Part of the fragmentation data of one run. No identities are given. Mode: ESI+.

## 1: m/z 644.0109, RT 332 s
Peak m/z	intensity
252.2783	5
282.2760	31
300.2869	40
301.2890	5
318.2992	100
319.3029	18
331.1829	12
333.2085	9
334.2104	5
335.2183	34
644.0101	6

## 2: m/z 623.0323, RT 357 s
Peak m/z	intensity
269.9384	5
287.9476	5
289.9414	9
290.9265	4
291.9376	4
329.9570	5
331.9521	13
333.9493	4
351.9596	11
353.9550	6
393.9696	26
395.9692	5
413.9753	19
415.9725	15
455.9859	23
457.9816	8
475.9922	26
477.9878	45
478.9862	6
540.0049	100
541.0085	13
558.0160	37
623.0317	95

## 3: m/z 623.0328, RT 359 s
Peak m/z	intensity
125.9931	5
287.9473	4
289.9421	8
290.9294	5
291.9391	5
331.9531	12
351.9597	10
353.9530	5
373.9662	5
393.9701	25
395.9642	5
413.9757	16
415.9727	14
455.9871	19
457.9810	7
475.9937	24
477.9897	40
478.9897	5
540.0054	100
541.0090	13
558.0154	35
559.0190	5
623.0321	93

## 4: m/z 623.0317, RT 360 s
Peak m/z	intensity
287.9467	4
289.9429	6
329.9583	4
331.9519	9
351.9596	8
353.9571	5
373.9645	5
393.9693	21
395.9662	4
413.9769	11
415.9719	11
455.9861	17
457.9833	6
475.9926	19
477.9891	39
478.9872	5
540.0060	96
541.0091	12
558.0164	34
623.0322	100

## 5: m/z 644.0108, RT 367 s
Peak m/z	intensity
135.0787	18
206.1279	100
247.1291	8
333.2013	6
335.2179	32

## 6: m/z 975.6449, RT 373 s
Peak m/z	intensity
136.0781	5
187.0384	4
211.1469	4
229.0687	5
241.0734	10
247.0855	36
251.0987	5
259.0844	24
260.0907	6
261.1024	4
269.1044	17
275.1203	5
285.1057	9
287.1142	15
303.1095	9
317.2045	5
333.1805	13
339.1901	5
348.1563	5
351.1833	100
352.1866	22
355.1816	5
369.1923	75
370.1957	12
371.2111	6
373.1697	4
387.2067	5
435.2031	5

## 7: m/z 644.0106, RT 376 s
Peak m/z	intensity
112.0424	6
120.0724	5
121.1005	6
145.1051	8
177.0188	5
207.1008	17
246.1295	5
247.0836	6
247.1291	15
285.1848	7
287.1003	5
293.1779	5
293.1965	5
317.2092	35
318.2172	11
346.1984	6
349.1269	6
349.1625	7
349.2327	100
350.2388	24
351.1878	31
351.2460	11
353.1899	11
353.2180	5
367.1606	21
368.1523	9
369.1992	26
496.2635	5

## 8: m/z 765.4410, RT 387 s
Peak m/z	intensity
177.1244	16
207.1002	34
221.1185	16
247.0842	22
253.1007	14
263.1244	56
317.2059	14
335.1480	11
353.1933	16
371.2087	14
389.2282	14
391.2098	12
421.2122	12
423.2387	16
445.2597	22
447.2367	100
448.2402	13
461.2525	42
559.2834	26
560.2927	12
573.3430	21
607.3285	24
607.3573	44
608.3677	12
719.3982	35
731.4300	15
763.4989	12
765.4522	11

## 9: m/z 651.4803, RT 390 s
Peak m/z	intensity
207.0994	100
208.1033	11
337.2341	27
338.2380	6

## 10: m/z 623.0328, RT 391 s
Peak m/z	intensity
125.9940	4
287.9486	4
289.9421	6
291.9373	4
331.9538	11
351.9599	8
353.9538	6
373.9650	5
393.9701	20
413.9760	14
415.9708	13
455.9870	19
457.9825	7
475.9921	22
477.9885	36
478.9888	4
540.0057	95
541.0081	12
558.0171	33
623.0323	100

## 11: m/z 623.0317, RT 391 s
Peak m/z	intensity
269.9373	5
287.9482	5
289.9434	8
291.9399	5
329.9584	4
331.9528	11
333.9496	4
351.9601	9
353.9550	6
373.9631	4
393.9699	27
395.9658	5
413.9767	14
415.9720	16
455.9870	21
457.9820	7
475.9928	24
477.9889	40
478.9869	6
540.0060	100
541.0080	13
558.0180	33
559.0185	5
623.0317	86

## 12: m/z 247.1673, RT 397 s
Peak m/z	intensity
106.0909	5
107.0520	100
108.0548	5
121.0693	21
124.0891	10
135.0812	31
136.0856	5
148.0869	9
163.1128	37
164.1181	5

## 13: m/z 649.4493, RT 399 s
Peak m/z	intensity
107.0891	6
121.1057	4
133.1001	4
135.0863	5
161.1412	5
163.0333	5
165.0975	4
177.0363	4
184.0794	4
187.1105	11
194.1351	4
195.0407	4
204.1066	5
217.2032	4
229.1316	5
231.1481	5
236.1132	4
251.1889	4
257.2272	4
263.2352	4
318.2198	4
332.1532	5
367.2125	4
463.2616	4
510.3805	4
515.2712	5
611.2333	4
649.4446	100

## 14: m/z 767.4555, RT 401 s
Peak m/z	intensity
207.0983	50
211.0559	25
223.1295	23
263.1281	47
277.1402	31
279.1192	24
333.2027	45
335.1464	50
349.1699	24
349.1947	26
389.2251	44
421.2109	22
435.2352	34
445.2555	46
446.2555	21
447.2357	98
448.2379	26
459.2696	22
461.2507	98
462.2526	34
475.2591	22
519.2527	27
571.3578	30
573.3412	63
607.3451	100
608.3458	34
679.3608	33
767.4570	81

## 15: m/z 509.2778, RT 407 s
Peak m/z	intensity
105.0716	5
107.0920	5
109.0713	7
133.1080	5
146.0629	5
149.0965	5
155.0883	5
165.0921	5
197.1320	4
213.1645	4
227.1355	4
239.1087	5
239.1463	4
246.1161	4
280.0857	5
284.0926	4
366.3564	4
453.2112	16
454.2195	7
467.3110	10
492.2165	4
509.2784	100

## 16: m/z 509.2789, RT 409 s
Peak m/z	intensity
95.0850	3
102.0947	4
109.0685	3
110.1087	4
123.0783	3
141.0959	4
147.0870	3
157.1020	4
172.0264	4
177.1348	4
183.1439	3
184.0770	5
196.0777	4
207.1052	4
222.1068	3
242.1031	4
248.1541	3
251.0903	4
252.0885	4
282.3150	3
288.1087	4
312.9055	4
321.2111	4
389.2083	4
398.1523	3
453.2172	7
454.2299	4
509.2812	100

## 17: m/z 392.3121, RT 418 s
Peak m/z	intensity
108.0440	17
117.0693	9
136.0748	27
137.0841	14
145.9916	8
147.1205	8
149.0259	21
150.0919	23
151.0758	11
164.1058	48
173.1334	9
177.1215	12
178.1210	100
179.1240	13
180.1284	8
192.1386	50
193.1396	9
206.1461	24
220.1750	8
221.1740	29
234.0820	11
250.1759	45
262.1769	11
276.1932	23
290.2070	22
291.2177	9
374.2943	25
392.3159	12

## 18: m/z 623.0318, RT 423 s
Peak m/z	intensity
269.9386	4
289.9418	7
291.9368	5
329.9571	4
331.9528	12
333.9471	5
351.9580	10
353.9561	4
373.9643	4
391.9754	4
393.9709	22
413.9756	13
415.9714	15
455.9872	21
457.9824	5
475.9940	23
477.9885	38
478.9858	4
540.0056	100
541.0092	12
558.0170	31
623.0320	85

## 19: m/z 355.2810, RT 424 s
Peak m/z	intensity
103.0780	2
117.0719	2
142.1637	2
178.0949	2
179.1356	2
180.1136	2
181.1198	2
189.1277	2
202.1144	3
210.1819	3
213.0227	2
227.0217	2
273.2239	2
336.3698	10
355.2814	100

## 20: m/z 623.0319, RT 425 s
Peak m/z	intensity
269.9357	4
289.9416	7
331.9535	8
351.9588	10
353.9536	4
393.9688	20
395.9665	4
413.9758	14
415.9717	13
455.9867	17
457.9831	6
475.9934	19
477.9888	37
478.9879	5
540.0053	100
541.0101	11
558.0165	31
559.0205	5
623.0311	89

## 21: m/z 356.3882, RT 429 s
Peak m/z	intensity
296.3320	40
297.3312	8
338.3766	100
339.3797	22
354.3703	5
354.4116	11
356.3896	21

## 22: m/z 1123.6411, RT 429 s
Peak m/z	intensity
367.1749	16
387.2154	17
405.2390	13
429.2211	12
431.2257	13
447.2362	16
517.3186	14
529.3279	20
561.3460	18
577.3346	13
587.3245	22
589.2583	13
589.3359	16
603.3556	16
613.3423	13
715.4298	18
726.4198	14
741.4139	13
775.4562	14
871.4889	14
933.5724	13
963.5607	15
1088.6459	12
1119.6003	17
1119.6410	14
1120.6228	16
1121.6396	36
1123.6423	100

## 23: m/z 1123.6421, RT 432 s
Peak m/z	intensity
135.0777	15
209.0818	13
221.1149	15
235.1362	20
319.1494	16
405.1855	14
429.2220	20
433.2465	18
444.2454	17
543.2993	23
544.2877	17
589.3318	14
597.3397	13
601.3390	18
613.3332	17
627.3542	21
641.3649	17
643.3638	15
671.3746	14
697.4592	14
743.4044	15
815.4787	14
833.4663	19
963.5305	20
991.5637	15
1121.6436	58
1121.7006	22
1123.6390	100

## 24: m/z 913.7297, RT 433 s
Peak m/z	intensity
109.1026	4
163.1492	10
175.1474	6
177.1642	5
189.1645	12
191.1805	100
192.1834	16
203.1799	48
204.1836	8
205.1938	15
217.1949	8
221.1886	8
231.2106	12
235.1709	9
247.1696	6
249.1851	47
250.1891	5
263.1994	4
275.1979	5
393.3505	8
411.3603	78
412.3653	30
439.3561	67
440.3564	22
457.3667	5

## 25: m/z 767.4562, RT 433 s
Peak m/z	intensity
119.0845	8
139.0379	13
195.1017	17
207.1000	15
251.1257	18
263.1320	8
277.1419	8
323.1468	19
333.2034	8
365.2046	8
391.2057	9
407.2370	15
423.2360	22
433.2537	27
435.2341	100
436.2400	21
447.2277	8
449.2461	47
450.2535	13
451.2494	12
507.2566	17
561.3448	24
562.3304	14
577.3364	14
595.3461	45
596.3483	14
765.5394	58
767.4649	20

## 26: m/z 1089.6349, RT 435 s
Peak m/z	intensity
207.0979	24
277.1395	24
331.1921	22
333.2018	23
389.2265	39
429.2221	24
447.2455	24
461.2459	22
501.2446	22
583.3124	21
589.3318	29
613.3503	26
615.3452	26
625.3758	29
643.3732	25
657.3701	25
666.6389	62
667.3829	26
667.6434	49
711.4042	30
713.4252	24
715.4412	25
725.4189	26
827.5059	25
931.5294	43
932.5330	29
1087.6254	50
1089.6422	100

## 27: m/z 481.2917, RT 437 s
Peak m/z	intensity
355.2229	59
356.2270	14
481.2899	100

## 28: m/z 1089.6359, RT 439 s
Peak m/z	intensity
207.1009	19
389.2274	36
405.2300	26
419.2066	21
543.2991	19
553.3165	20
589.3385	22
613.3392	36
627.3483	25
666.6440	59
701.4129	20
713.3924	20
725.4043	20
755.4424	24
771.4245	22
773.4651	28
779.4357	25
827.4861	22
885.5115	30
897.5378	23
931.5407	50
932.5381	38
1043.6104	37
1055.6320	33
1056.6367	25
1057.6272	23
1087.6206	24
1089.6357	100

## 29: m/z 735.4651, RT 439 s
Peak m/z	intensity
198.0483	30
207.0988	48
211.0591	29
223.1335	36
263.1275	62
303.1562	33
319.1453	28
322.1405	31
323.1422	34
333.2065	43
335.1492	33
335.2183	27
389.2263	30
405.2267	34
423.2339	36
435.2296	34
445.2591	34
447.2353	36
475.2603	26
487.2656	26
501.2845	54
517.3495	36
559.2817	38
577.3664	82
613.3707	60
647.3780	100
648.3794	41
701.4581	39

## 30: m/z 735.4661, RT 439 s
Peak m/z	intensity
153.0553	29
207.0982	39
211.0587	45
223.1285	36
247.1275	28
263.1268	37
317.2072	23
333.2023	24
335.1488	35
335.2149	26
391.2481	39
423.2308	24
447.2349	94
463.2664	60
475.2595	23
485.2863	29
487.2625	71
488.2627	29
501.2843	57
517.3478	30
559.2833	24
559.3625	23
575.3610	34
577.3696	52
613.3683	39
647.3807	100
648.3832	30
735.4636	26

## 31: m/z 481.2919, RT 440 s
Peak m/z	intensity
147.1152	3
149.0574	3
153.0917	3
355.2239	64
356.2305	11
481.2903	100

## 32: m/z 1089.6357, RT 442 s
Peak m/z	intensity
207.0986	18
347.1801	17
461.2609	17
553.3149	18
573.3362	15
589.3400	15
601.3295	18
615.3555	23
629.3613	17
641.3656	17
666.6334	32
667.3761	15
667.6399	23
681.4001	18
709.3904	15
713.4357	16
723.4279	15
739.4396	16
751.4431	15
753.4208	18
771.4598	18
897.5258	17
931.5387	30
932.5424	27
971.5646	17
1043.5958	16
1055.6229	16
1089.6428	100

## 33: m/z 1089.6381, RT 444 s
Peak m/z	intensity
207.1020	16
305.1394	15
405.2261	16
443.2371	22
515.2613	16
555.3253	21
601.3365	16
614.3410	16
615.3551	20
627.3575	24
629.3683	18
641.3661	23
666.6435	41
725.4297	15
753.4373	20
769.4691	17
773.4549	15
813.4825	24
879.5243	16
897.5347	29
931.5381	33
932.5461	22
933.5489	14
971.5609	22
1044.5999	15
1055.6332	23
1087.6469	14
1089.6416	100

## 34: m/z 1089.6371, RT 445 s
Peak m/z	intensity
145.1041	23
241.1424	28
333.2068	23
347.1809	34
349.1639	30
431.2404	30
461.2572	33
517.2748	27
517.3187	26
559.2971	25
575.3149	23
585.3464	26
627.3849	25
641.3649	40
643.3950	25
666.6489	78
667.3917	23
667.6409	44
739.4359	25
753.4390	32
755.4146	25
879.5345	24
931.5414	32
987.5933	26
1055.6453	33
1057.6674	44
1087.6324	44
1089.6317	100

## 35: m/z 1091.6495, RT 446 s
Peak m/z	intensity
221.1166	19
331.1900	21
333.2035	29
405.2243	20
445.2571	19
461.2493	16
531.3254	17
569.3048	18
587.3560	17
589.3353	18
603.3499	20
615.3541	18
643.3588	16
655.3761	17
666.6420	38
667.3812	19
667.6450	26
671.3734	22
781.4791	19
865.5370	18
931.5633	19
933.5541	26
934.5648	23
987.5939	20
1057.6473	29
1058.6495	21
1089.6353	51
1091.6525	100

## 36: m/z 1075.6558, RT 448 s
Peak m/z	intensity
147.1190	16
219.1362	16
347.1868	15
443.2444	17
447.2289	19
477.2722	15
531.3160	16
571.3606	17
641.3550	16
645.3657	15
655.3753	15
657.3599	18
681.3888	17
697.3740	19
741.4465	20
757.4495	15
771.4417	15
913.5474	17
915.5408	17
916.5454	17
917.5546	22
918.5683	15
933.5666	16
1029.6112	16
1039.6415	16
1041.6500	16
1073.6396	49
1075.6589	100

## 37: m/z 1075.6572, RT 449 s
Peak m/z	intensity
181.0438	19
349.2090	18
351.2094	19
429.2240	27
431.2443	21
445.2107	17
461.2447	18
543.2875	20
573.3308	23
587.3537	20
611.3583	23
613.3271	18
615.3420	18
699.4377	17
737.4633	22
755.4449	25
809.4797	17
812.5023	18
883.5570	21
915.5407	27
917.5643	54
918.5770	19
1029.6279	24
1030.6115	27
1041.6630	18
1071.6392	18
1073.6516	43
1075.6553	100

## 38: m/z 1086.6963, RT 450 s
Peak m/z	intensity
107.0882	63
109.1045	56
123.0805	66
133.1015	69
137.0989	48
147.1163	45
148.1267	47
149.0995	100
159.1176	47
161.0983	47
171.1114	63
175.1494	56
229.1417	49
273.1809	54
421.2224	52
477.2375	46
489.2599	46
615.3608	65
666.6410	92
711.4019	48
773.4473	49
793.4427	48
843.4575	50
885.4938	48
931.5439	55
933.5579	93
1001.5508	56
1045.6097	66

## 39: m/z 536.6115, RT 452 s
Peak m/z	intensity
99.0855	1
109.0614	1
109.0866	1
109.1039	1
123.0427	1
161.1345	1
173.1346	1
179.1514	1
187.1492	1
199.0994	1
205.1576	1
212.1427	1
241.1422	1
270.3109	1
282.2796	2
284.3259	4
285.3371	1
292.0618	1
303.0310	1
303.0736	1
315.1532	1
352.2131	1
353.2305	1
355.0645	1
375.2075	1
404.2786	1
534.6047	1
536.6106	100

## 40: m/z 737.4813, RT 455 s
Peak m/z	intensity
207.0992	39
211.0574	30
223.1311	33
253.1075	23
263.1259	57
277.1435	32
322.1377	28
323.1425	23
335.1426	41
336.1519	22
349.1611	36
389.2302	30
405.2202	35
407.2335	25
421.2566	33
423.2378	69
435.2346	39
447.2333	99
461.2502	50
462.2503	26
519.2543	25
559.3654	36
573.3455	23
577.3691	100
578.3813	25
607.3583	40
608.3497	27
737.4744	73

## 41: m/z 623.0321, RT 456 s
Peak m/z	intensity
269.9375	5
287.9447	5
289.9435	9
290.9290	6
291.9395	4
329.9590	5
331.9541	13
351.9585	11
352.9420	5
353.9553	5
373.9644	5
393.9702	25
395.9664	5
413.9748	18
415.9717	15
455.9878	19
457.9825	6
475.9920	25
477.9890	42
478.9828	4
540.0060	100
541.0088	13
558.0164	35
559.0171	4
623.0316	96

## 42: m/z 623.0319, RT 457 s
Peak m/z	intensity
269.9369	4
287.9490	5
289.9430	8
291.9382	5
329.9594	5
331.9545	14
333.9483	5
351.9583	9
353.9551	6
393.9698	24
395.9659	4
413.9745	15
415.9705	14
455.9880	20
457.9834	6
475.9921	25
477.9886	40
478.9820	5
540.0050	100
541.0070	12
558.0172	33
559.0234	4
623.0320	93

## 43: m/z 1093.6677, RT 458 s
Peak m/z	intensity
181.0471	9
207.1012	7
319.1526	7
333.2012	8
349.1988	9
405.2220	7
433.2251	8
461.2452	11
465.2439	6
515.3323	6
531.3267	7
545.3069	7
629.3619	8
655.3831	7
667.6331	6
715.4356	8
739.4322	6
753.4601	7
859.4813	6
931.5669	6
933.5522	16
1005.5878	12
1059.6522	10
1060.6658	6
1089.6418	8
1090.6454	8
1091.6495	21
1093.6677	100

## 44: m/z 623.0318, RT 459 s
Peak m/z	intensity
287.9482	4
289.9432	7
331.9539	12
351.9605	9
353.9556	5
373.9647	5
393.9698	23
395.9683	4
413.9764	14
415.9725	13
455.9871	20
457.9832	7
475.9944	23
477.9886	43
478.9888	5
540.0064	100
541.0076	13
558.0176	30
623.0335	94

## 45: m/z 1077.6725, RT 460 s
Peak m/z	intensity
333.1962	7
389.2255	7
555.3243	7
587.3509	9
589.3364	11
599.3492	7
625.3720	7
701.4564	7
727.4276	8
743.4370	8
755.4683	7
769.4392	7
771.4665	11
772.4683	7
883.5436	7
899.5563	7
915.5839	11
917.5609	16
918.5707	17
931.5810	8
987.5735	10
989.5870	12
1041.6433	7
1043.6693	7
1073.6475	11
1074.6270	10
1075.6466	32
1077.6743	100

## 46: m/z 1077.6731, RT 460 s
Peak m/z	intensity
333.2008	7
461.2448	6
559.3261	5
573.3387	6
587.3506	6
589.3312	7
603.3498	6
615.3450	5
753.4503	5
755.4689	5
757.4509	6
771.4624	6
787.4616	6
883.5520	8
915.5640	6
917.5583	19
918.5643	12
931.5842	5
932.5822	5
933.5598	6
987.5677	7
989.5807	10
990.5853	7
1043.6641	7
1073.6478	7
1074.6436	9
1075.6582	28
1077.6747	100

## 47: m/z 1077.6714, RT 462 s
Peak m/z	intensity
333.2003	6
405.2252	6
431.2376	6
573.3425	5
587.3535	6
589.3293	7
603.3487	7
615.3558	5
641.3697	6
659.3694	6
727.4241	5
741.4507	6
755.4644	6
757.4559	8
771.4709	9
773.4587	6
883.5603	9
915.5721	12
917.5603	20
918.5629	13
931.5749	6
933.5620	9
987.5691	10
989.5875	7
1073.6521	9
1074.6471	10
1075.6539	36
1077.6731	100

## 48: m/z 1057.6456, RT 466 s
Peak m/z	intensity
147.1191	39
163.1152	31
247.1284	31
331.1895	34
333.2065	40
335.2213	34
445.2592	31
557.3344	34
571.3181	32
571.3489	40
600.3698	29
629.3651	56
643.3926	29
669.3563	34
681.4252	32
683.4167	46
695.4158	37
741.4218	51
753.4548	57
795.5005	34
811.4734	32
847.4959	30
865.5422	58
901.5523	44
969.5598	51
1024.6448	30
1055.6089	46
1057.6495	100

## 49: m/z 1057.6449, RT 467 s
Peak m/z	intensity
119.0879	24
331.1844	32
333.2019	28
365.1942	22
505.2784	26
614.3827	22
629.3677	76
630.3662	25
641.3590	32
642.3705	24
653.3622	22
681.3938	25
683.4139	23
699.4384	28
707.4035	36
723.4324	31
741.4398	40
753.4498	26
795.4933	35
811.4794	35
853.5106	25
865.5582	26
899.5549	44
900.5514	27
969.5456	31
971.5703	28
1023.6455	23
1057.6454	100

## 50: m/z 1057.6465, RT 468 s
Peak m/z	intensity
333.2063	23
389.2258	24
405.2266	30
573.3352	25
589.3373	45
590.3394	23
611.3567	25
612.3851	23
629.3697	65
641.3635	32
643.3783	34
653.3638	44
654.3697	26
713.4137	26
715.4474	25
723.4334	57
741.4515	88
742.4623	32
765.4312	24
777.4791	23
795.5005	25
811.4753	47
853.5060	43
899.5564	56
900.5579	29
971.5755	33
1011.6076	27
1057.6432	100

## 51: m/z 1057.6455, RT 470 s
Peak m/z	intensity
121.1034	30
331.1881	30
429.2166	35
445.2210	34
543.2933	40
571.3536	51
573.3472	31
587.3534	29
589.3411	57
599.3643	31
603.3369	28
613.3385	44
629.3607	46
643.3824	33
667.3810	29
683.3752	35
713.4299	33
723.4476	54
741.4560	61
753.4545	30
777.4527	39
811.4666	31
853.5118	35
865.5453	38
899.5580	52
900.5569	32
971.5822	33
1057.6500	100

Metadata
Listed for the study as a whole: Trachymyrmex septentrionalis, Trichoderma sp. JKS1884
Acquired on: maXis
Extract: dichloromethane:methanol 2:1
Time: day 0
Treatment: Trichoderma sp. JKS1884
Material: fungus garden
Dataset: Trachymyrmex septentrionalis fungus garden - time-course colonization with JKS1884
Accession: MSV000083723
